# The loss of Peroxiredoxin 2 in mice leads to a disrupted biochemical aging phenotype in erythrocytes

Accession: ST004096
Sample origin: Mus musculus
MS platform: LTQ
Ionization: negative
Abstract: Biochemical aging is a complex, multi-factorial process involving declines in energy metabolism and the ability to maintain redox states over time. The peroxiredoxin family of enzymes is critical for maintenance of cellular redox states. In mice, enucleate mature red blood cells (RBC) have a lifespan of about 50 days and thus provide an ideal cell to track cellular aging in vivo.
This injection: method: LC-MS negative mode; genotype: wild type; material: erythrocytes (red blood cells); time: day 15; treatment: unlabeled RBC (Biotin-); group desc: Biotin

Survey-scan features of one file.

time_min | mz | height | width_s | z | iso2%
5.86 | 764.0 | 1.7e4 | 4 | - | -
5.87 | 345.4 | 2.7e5 | 39 | - | -
5.87 | 135.1 | 2.5e4 | 47 | - | -
5.87 | 517.5 | 2.0e4 | 39 | - | -
5.88 | 647.7 | 2.1e4 | 14 | - | -
5.89 | 836.4 | 2.2e4 | 10 | - | -
5.90 | 311.4 | 1.1e5 | 2 | 1 | 11
5.90 | 885.6 | 9.3e4 | 7 | 1 | 25
5.90 | 873.6 | 6.9e4 | 48 | - | -
5.90 | 184.1 | 3.7e4 | 61 | - | -
5.90 | 646.7 | 2.8e4 | 35 | - | -
5.90 | 835.5 | 1.9e4 | 8 | - | -
5.92 | 570.0 | 1.8e4 | 2 | 1 | -
5.92 | 462.5 | 1.7e4 | 2 | 1 | -
5.93 | 763.3 | 2.8e4 | 11 | - | -
5.93 | 459.6 | 2.7e4 | 3 | - | -
5.94 | 474.0 | 7.3e4 | 2 | - | -
5.94 | 460.2 | 2.6e4 | 3 | 1 | -
5.95 | 250.3 | 1.6e4 | 3 | - | -
5.96 | 367.4 | 3.3e4 | 4 | 1 | -
5.96 | 473.5 | 1.8e4 | 4 | - | -
5.96 | 124.1 | 6.4e4 | 41 | - | -
5.97 | 762.6 | 3.3e4 | 10 | 1 | -
5.97 | 596.1 | 2.1e4 | 3 | 1 | -
5.99 | 874.6 | 4.6e4 | 39 | - | -
5.99 | 791.6 | 1.6e4 | 10 | - | -
6.00 | 835.9 | 2.7e4 | 3 | - | -
6.00 | 339.3 | 2.6e4 | 3 | 1 | -
6.00 | 330.6 | 1.9e4 | 2 | - | -
6.01 | 480.3 | 9.8e4 | 2 | 1 | 8
6.01 | 570.0 | 8.2e4 | 2 | - | -
6.01 | 556.1 | 4.1e4 | 2 | 1 | 11
6.01 | 185.1 | 3.4e4 | 49 | - | -
6.01 | 500.0 | 3.0e4 | 2 | 1 | 8
6.01 | 400.7 | 1.6e4 | 9 | - | -
6.02 | 541.9 | 3.0e4 | 3 | 1 | -
6.02 | 555.5 | 1.9e4 | 3 | - | -
6.04 | 165.1 | 7.9e4 | 51 | - | -
6.05 | 173.1 | 8.6e4 | 23 | - | -
6.06 | 883.8 | 2.3e4 | 4 | - | -
